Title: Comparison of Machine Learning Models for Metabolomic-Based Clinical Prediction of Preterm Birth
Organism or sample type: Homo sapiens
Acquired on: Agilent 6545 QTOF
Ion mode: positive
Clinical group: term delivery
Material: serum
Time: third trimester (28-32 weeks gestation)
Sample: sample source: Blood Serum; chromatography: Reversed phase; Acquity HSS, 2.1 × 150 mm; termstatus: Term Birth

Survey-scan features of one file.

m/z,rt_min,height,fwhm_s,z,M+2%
400.219,4.69,5.8e2,7,-,-
420.295,4.69,5.2e2,2,-,-
286.237,4.70,2.8e3,3,1,-
652.883,4.70,6.3e2,12,-,-
679.885,4.70,5.7e2,16,-,-
283.151,4.70,2.2e3,6,1,-
217.143,4.70,1.9e3,3,-,-
699.440,4.70,1.3e3,9,1,-
663.874,4.70,1.2e3,14,1,-
531.801,4.70,7.4e2,16,2,-
369.198,4.70,6.5e2,13,2,-
397.158,4.71,3.1e3,4,1,32
163.549,4.71,1.8e3,3,-,-
261.157,4.71,1.7e3,3,1,-
350.224,4.71,1.6e3,11,2,-
719.910,4.71,1.2e3,10,1,-
622.355,4.71,9.6e2,21,1,-
127.074,4.71,9.3e2,8,-,-
143.036,4.71,9.2e2,3,-,-
291.080,4.71,7.6e2,3,-,-
189.052,4.71,7.3e2,3,-,-
250.143,4.71,7.1e2,3,-,-
137.054,4.71,6.5e2,3,-,-
726.917,4.71,5.7e2,18,-,-
697.927,4.71,5.5e2,13,-,-
175.073,4.71,5.5e2,4,-,-
183.033,4.71,5.0e2,3,-,-
288.180,4.71,4.9e2,4,-,-
728.413,4.71,1.6e3,10,2,-
143.118,4.71,8.1e2,3,-,-
112.533,4.71,6.6e2,4,-,-
750.928,4.71,5.2e2,14,-,-
680.390,4.71,5.0e2,18,-,-
471.736,4.72,1.8e3,3,2,-
211.131,4.72,1.1e3,5,-,-
283.114,4.72,8.5e2,6,-,-
716.409,4.72,5.0e2,14,1,-
279.120,4.72,4.8e2,8,-,-
727.410,4.72,9.1e2,10,-,-
784.949,4.72,6.6e2,10,-,-
672.377,4.72,6.4e2,13,-,-
960.555,4.72,6.1e2,27,-,-
223.110,4.72,5.8e2,3,-,-
729.417,4.72,5.6e2,12,-,-
708.916,4.72,5.3e2,11,-,-
238.180,4.73,2.3e3,3,-,-
335.135,4.73,1.7e3,3,1,-
783.947,4.73,1.3e3,11,2,-
720.412,4.73,9.1e2,15,-,-
103.055,4.73,6.3e2,3,-,-
670.881,4.73,5.5e2,16,-,-
564.354,4.73,5.0e2,3,-,-
452.736,4.73,3.6e3,4,2,-
172.133,4.73,5.5e2,5,-,-
194.115,4.74,2.7e3,12,-,-
219.099,4.74,1.6e3,4,-,-
774.942,4.74,1.3e3,11,2,-
587.336,4.74,8.3e2,12,2,-
265.121,4.74,6.7e2,2,-,-
727.909,4.74,6.1e2,11,-,-
626.373,4.74,5.5e2,24,-,-
839.482,4.74,1.4e3,13,-,-
789.463,4.74,9.9e2,18,-,-
216.099,4.74,9.0e2,3,-,-
539.317,4.74,7.1e2,4,-,-
289.160,4.74,6.4e2,17,-,-
734.423,4.74,5.6e2,23,-,-
461.217,4.74,5.1e2,3,-,-
279.096,4.75,1.1e3,3,-,-
805.961,4.75,6.6e2,10,2,-
251.125,4.76,2.9e3,11,1,-
236.125,4.76,6.8e2,2,-,-
427.741,4.76,6.5e2,12,2,-
304.180,4.76,6.4e2,9,-,-
168.138,4.76,2.9e3,3,-,-
625.374,4.76,2.1e3,13,-,-
830.476,4.76,1.6e3,15,2,-
597.765,4.76,9.1e2,3,2,-
608.756,4.76,8.8e2,3,2,-
525.739,4.76,7.7e2,3,2,-
782.944,4.76,7.2e2,12,2,-
411.495,4.76,7.2e2,3,-,-
735.922,4.76,5.7e2,13,-,-
810.505,4.76,5.3e2,13,-,-
592.345,4.77,1.4e3,5,1,-
416.749,4.77,8.7e2,10,2,-
946.562,4.77,4.9e2,15,-,-
218.115,4.77,1.5e3,4,-,-
329.156,4.77,1.2e3,5,-,-
414.235,4.77,1.1e3,21,1,-
391.192,4.77,9.2e2,6,-,-
554.250,4.77,8.1e2,4,2,-
791.457,4.77,6.5e2,15,-,-
424.732,4.77,5.7e2,13,2,-
752.959,4.77,5.2e2,13,2,-
888.515,4.77,4.8e2,35,-,-
643.371,4.78,7.3e2,12,-,-
382.484,4.78,5.6e2,3,-,-
281.097,4.78,5.3e2,7,-,-
363.477,4.78,4.8e2,3,-,-
251.175,4.78,3.3e3,3,1,-
209.114,4.78,2.8e3,4,-,-
736.441,4.78,2.3e3,18,-,-
405.759,4.78,1.4e3,11,-,-
179.068,4.78,1.3e3,17,-,-
839.982,4.78,1.1e3,11,2,-
126.593,4.78,7.1e2,3,-,-
239.089,4.79,2.7e3,3,-,-
121.088,4.79,1.7e3,3,-,-
726.415,4.79,7.6e2,14,-,-
838.480,4.79,7.5e2,17,2,-
234.148,4.79,5.1e2,2,-,-
261.068,4.79,4.9e2,3,-,-
895.517,4.79,1.1e3,10,1,-
886.010,4.80,1.0e3,11,-,-
685.354,4.80,9.5e2,4,-,-
894.513,4.80,6.2e2,15,-,-
576.350,4.80,6.2e2,14,-,-
845.490,4.80,6.2e2,22,2,-
692.411,4.80,5.9e2,25,-,-
776.451,4.80,5.5e2,25,-,-
887.518,4.80,5.3e2,24,-,-
685.603,4.80,5.1e2,4,-,-
211.143,4.81,2.0e3,3,-,-
666.270,4.81,1.2e3,4,2,-
655.279,4.81,9.2e2,4,2,-
642.869,4.81,6.8e2,11,1,-
791.996,4.81,6.5e2,4,-,-
861.996,4.81,5.4e2,11,-,-
432.245,4.81,5.0e2,17,-,-
161.058,4.81,2.2e3,3,-,-
406.260,4.81,8.6e2,12,-,-
527.817,4.81,7.7e2,16,-,-
733.423,4.81,7.6e2,26,-,-
698.905,4.81,6.2e2,13,-,-
110.060,4.81,5.4e2,4,-,-
792.198,4.81,5.2e2,4,-,-
576.215,4.81,5.1e2,4,-,-
580.345,4.82,1.4e3,8,-,-
895.015,4.82,1.2e3,11,-,-
684.853,4.82,6.9e2,4,-,-
449.838,4.82,5.5e2,3,3,-
446.294,4.82,3.7e3,3,1,-
272.185,4.82,3.1e3,3,1,-
165.089,4.82,2.0e3,4,-,-
886.512,4.82,1.4e3,11,2,-
197.079,4.82,1.1e3,5,-,-
685.102,4.82,9.8e2,4,-,-
864.407,4.82,9.2e2,3,1,-
429.268,4.82,7.4e2,3,-,-
951.552,4.82,6.7e2,12,-,-
432.708,4.82,5.2e2,3,-,-
791.798,4.82,4.9e2,5,-,-
215.126,4.83,1.2e3,6,-,-
676.670,4.83,1.2e3,4,3,-
942.046,4.83,1.0e3,11,2,-
565.224,4.83,7.6e2,3,2,-
197.116,4.83,7.3e2,6,-,-
950.046,4.83,6.5e2,11,2,-
203.067,4.83,6.5e2,6,-,-
781.950,4.83,6.1e2,15,-,-
242.211,4.83,6.0e2,4,-,-
613.376,4.83,5.8e2,10,-,-
234.112,4.83,5.6e2,4,-,-
638.382,4.83,5.6e2,25,-,-
576.690,4.83,5.4e2,10,3,-
318.164,4.83,1.6e3,3,2,-
123.081,4.83,1.5e3,5,-,-
151.075,4.83,9.5e2,3,-,-
837.482,4.83,6.3e2,16,2,-
973.063,4.83,5.6e2,11,-,-
581.346,4.83,5.4e2,15,-,-
591.337,4.83,4.9e2,14,-,-
421.239,4.84,3.1e3,6,1,-
957.573,4.84,2.9e3,16,-,-
613.339,4.84,2.3e3,3,1,-
788.466,4.84,2.0e3,15,-,-
951.051,4.84,1.0e3,11,1,-
698.405,4.84,9.7e2,12,1,-
917.527,4.84,6.9e2,15,-,-
475.324,4.84,4.8e2,4,-,-
191.068,4.84,1.7e3,4,-,-
297.180,4.84,1.6e3,4,1,-
201.112,4.84,9.5e2,5,-,-
455.261,4.84,8.5e2,3,-,-
893.517,4.84,6.7e2,25,2,-
896.017,4.84,6.1e2,12,-,-
180.045,4.84,5.1e2,3,-,-
172.133,4.84,4.9e2,6,-,-
538.809,4.85,1.5e3,15,1,-
483.275,4.85,1.4e3,15,2,-
941.544,4.85,1.2e3,14,-,-
900.530,4.85,9.0e2,21,-,-
754.439,4.85,7.9e2,12,-,-
273.130,4.85,5.7e2,7,-,-
846.989,4.85,5.4e2,13,-,-
480.266,4.85,5.4e2,14,-,-
224.126,4.85,5.1e2,2,-,-
958.575,4.86,1.5e3,17,-,-
247.055,4.86,8.0e2,5,-,-
655.535,4.86,6.5e2,5,-,-
844.491,4.86,5.4e2,26,-,-
902.021,4.86,5.2e2,15,2,-
461.293,4.86,1.3e3,12,2,-
997.580,4.86,1.1e3,12,2,-
655.734,4.86,8.1e2,8,-,-
810.476,4.86,5.5e2,17,-,-
207.099,4.87,2.6e3,4,-,-
749.446,4.87,6.7e2,22,-,-
893.017,4.87,6.4e2,16,-,-
917.027,4.87,5.2e2,11,-,-
472.284,4.87,9.0e2,13,2,-
753.938,4.87,7.9e2,11,-,-
98.044,4.87,6.6e2,3,-,-
516.827,4.88,1.2e3,14,-,-
901.523,4.88,5.9e2,21,-,-
997.078,4.88,7.4e2,11,-,-
650.879,4.88,6.6e2,16,-,-
352.164,4.89,2.1e3,3,1,-
594.344,4.89,1.9e3,16,1,-
372.224,4.89,1.3e3,3,1,-
899.533,4.89,1.2e3,14,-,-
545.816,4.89,4.8e2,17,-,-
181.084,4.89,1.9e3,4,-,-
153.055,4.89,1.8e3,3,-,-
162.089,4.89,1.3e3,3,-,-
539.312,4.89,1.2e3,14,-,-
315.134,4.89,5.8e2,4,-,-
998.582,4.89,5.8e2,18,-,-
949.053,4.89,5.4e2,16,2,-
140.107,4.90,2.1e3,3,-,-
809.472,4.90,8.2e2,13,2,-
182.088,4.90,6.4e2,7,-,-
865.006,4.90,6.4e2,10,-,-
528.319,4.90,6.3e2,16,-,-
724.442,4.90,5.0e2,10,-,-
703.413,4.90,1.1e3,13,-,-
317.156,4.90,1.0e3,9,-,-
167.107,4.90,5.8e2,5,-,-
543.314,4.90,5.6e2,24,-,-
583.351,4.91,7.3e2,16,-,-
517.328,4.91,7.2e2,14,-,-
227.088,4.91,5.6e2,13,-,-
948.550,4.91,5.5e2,19,-,-
650.734,4.91,5.5e2,11,-,-
649.877,4.92,1.5e3,16,2,-
483.290,4.92,1.2e3,3,-,-
594.844,4.92,1.0e3,15,-,-
221.078,4.92,1.9e3,4,-,-
865.507,4.92,8.1e2,12,-,-
704.419,4.92,6.0e2,15,-,-
958.056,4.92,4.9e2,15,-,-
199.131,4.93,6.8e2,3,-,-
921.040,4.93,6.3e2,11,-,-
657.371,4.93,1.0e3,4,1,-
572.360,4.93,9.9e2,14,-,-
638.885,4.93,5.8e2,17,2,-
601.351,4.93,5.0e2,16,2,-
340.177,4.94,1.8e3,3,2,-
217.154,4.94,6.9e2,6,-,-
435.218,4.94,6.1e2,5,-,-
329.183,4.94,4.9e2,4,-,-
824.482,4.94,4.9e2,32,-,-
348.206,4.94,9.1e2,9,-,-
706.414,4.94,7.7e2,19,-,-
345.187,4.94,4.9e2,7,-,-
124.534,4.95,8.3e2,3,-,-
572.862,4.95,6.3e2,15,-,-
329.156,4.95,1.9e3,4,1,-
490.320,4.95,1.4e3,3,1,-
265.104,4.95,1.2e3,5,-,-
628.394,4.95,7.2e2,12,-,-
473.294,4.95,4.8e2,3,-,-
288.033,4.96,1.9e3,4,-,-
109.064,4.96,1.7e3,4,-,-
169.086,4.96,1.5e3,4,-,-
238.143,4.96,9.6e2,3,-,-
178.086,4.96,4.8e2,2,-,-
359.166,4.97,9.2e2,3,-,-
636.371,4.97,8.2e2,17,1,-
140.596,4.97,5.5e2,3,-,-
803.479,4.97,5.2e2,22,-,-
860.512,4.97,5.0e2,20,-,-
414.201,4.97,5.0e2,4,-,-
279.181,4.97,2.7e3,3,1,-
140.094,4.97,2.7e3,3,-,-
183.101,4.97,8.3e2,3,-,-
976.072,4.97,5.0e2,13,-,-
210.110,4.98,7.8e2,4,-,-
627.894,4.98,6.9e2,15,-,-
121.088,4.98,5.2e2,2,-,-
220.094,4.98,5.1e2,3,-,-
465.265,4.98,1.7e3,6,1,-
566.330,4.98,6.9e2,4,-,-
738.960,4.98,5.6e2,15,-,-
811.480,4.98,4.8e2,18,-,-
165.089,4.99,2.1e3,4,1,-
920.539,4.99,6.9e2,13,1,-
976.573,4.99,6.2e2,12,2,-
694.417,4.99,5.0e2,17,-,-
815.483,4.99,4.9e2,21,-,-
207.099,5.00,2.2e3,5,-,-
705.412,5.00,1.9e3,15,-,-
761.448,5.00,1.7e3,13,1,-
761.947,5.00,7.8e2,14,2,-
179.065,5.00,1.3e3,4,-,-
196.094,5.00,1.2e3,4,-,-
814.481,5.00,8.1e2,15,-,-
231.122,5.00,5.8e2,4,-,-
344.242,5.00,4.9e2,3,-,-
271.115,5.01,2.0e3,4,-,-
683.426,5.01,7.5e2,14,-,-
281.099,5.01,6.4e2,5,-,-
873.516,5.01,6.1e2,19,-,-
656.884,5.01,4.8e2,16,2,-
816.480,5.02,1.8e3,14,2,-
705.913,5.02,1.4e3,14,-,-
372.224,5.02,1.0e3,4,-,-
691.413,5.02,8.3e2,20,-,-
925.548,5.02,6.9e2,19,-,-
712.419,5.02,6.7e2,14,-,-
767.952,5.02,5.9e2,10,2,-
760.945,5.02,1.8e3,13,-,-
175.073,5.02,1.5e3,4,-,-
747.438,5.02,6.7e2,23,1,-
701.395,5.02,5.9e2,3,-,-
281.032,5.02,5.7e2,3,-,-
105.033,5.03,1.7e3,3,-,-
219.062,5.03,1.4e3,3,-,-
362.190,5.03,1.1e3,4,2,-
138.531,5.03,5.6e2,5,-,-
702.405,5.03,5.4e2,15,-,-
879.020,5.03,5.3e2,16,-,-
872.013,5.03,1.6e3,13,1,-
955.558,5.03,5.2e2,32,-,-
211.131,5.03,5.0e2,10,-,-
167.038,5.04,4.9e2,4,-,-
153.091,5.04,1.9e3,4,-,-
361.182,5.04,1.0e3,8,-,-
125.541,5.04,9.3e2,4,-,-
171.101,5.04,7.6e2,4,-,-
802.479,5.04,6.4e2,22,-,-
858.506,5.04,5.4e2,22,-,-
235.094,5.05,3.2e3,3,1,-
239.089,5.05,2.4e3,8,-,-
257.099,5.05,1.4e3,4,-,-
114.092,5.05,1.0e3,3,-,-
823.486,5.05,6.7e2,17,-,-
872.516,5.05,1.7e3,13,-,-
215.127,5.05,1.2e3,4,-,-
880.517,5.05,5.0e2,25,-,-
247.093,5.07,2.5e3,3,-,-
219.099,5.07,1.9e3,3,-,-
861.515,5.07,4.9e2,15,-,-
928.048,5.07,1.5e3,12,2,-
534.346,5.07,6.3e2,3,-,-
934.553,5.07,6.0e2,17,-,-
249.109,5.08,1.8e3,15,-,-
984.583,5.08,5.9e2,14,-,-
983.583,5.08,1.6e3,13,2,-
129.110,5.08,1.5e3,6,-,-
124.557,5.09,9.0e2,7,-,-
177.089,5.09,2.2e3,4,-,-
509.292,5.09,9.4e2,6,-,-
823.987,5.09,4.8e2,17,-,-
335.137,5.10,3.4e3,5,1,-
199.131,5.10,5.9e2,4,-,-
145.070,5.11,2.7e3,7,-,-
927.548,5.11,1.7e3,13,-,-
879.521,5.11,6.6e2,18,-,-
189.089,5.11,2.0e3,3,-,-
287.146,5.11,1.4e3,20,-,-
983.081,5.11,1.2e3,13,-,-
384.203,5.11,1.0e3,3,2,-
167.106,5.11,5.3e2,11,-,-
935.549,5.12,5.7e2,22,-,-
125.096,5.13,7.5e2,5,-,-
890.524,5.13,5.0e2,21,-,-
913.543,5.14,5.2e2,24,-,-
483.293,5.14,1.1e3,3,-,-
935.055,5.14,5.5e2,17,-,-
300.216,5.15,1.4e3,3,-,-
990.587,5.15,6.4e2,17,-,-
109.101,5.16,1.7e3,4,-,-
594.360,5.16,8.0e2,5,-,-
251.088,5.16,2.4e3,3,-,-
266.002,5.16,5.3e2,2,-,-
157.133,5.17,5.5e2,3,-,-
269.099,5.18,2.9e3,3,1,-
583.329,5.18,2.1e3,3,1,-
291.111,5.19,1.9e3,11,-,-
150.091,5.19,1.1e3,5,-,-
406.215,5.19,1.1e3,3,2,-
256.164,5.19,5.5e2,3,-,-
203.094,5.19,5.2e2,2,-,-
553.318,5.19,4.9e2,6,-,-
164.105,5.20,1.2e3,3,-,-
240.121,5.20,1.0e3,3,-,-
227.161,5.20,5.6e2,4,-,-
131.085,5.20,9.0e2,4,-,-
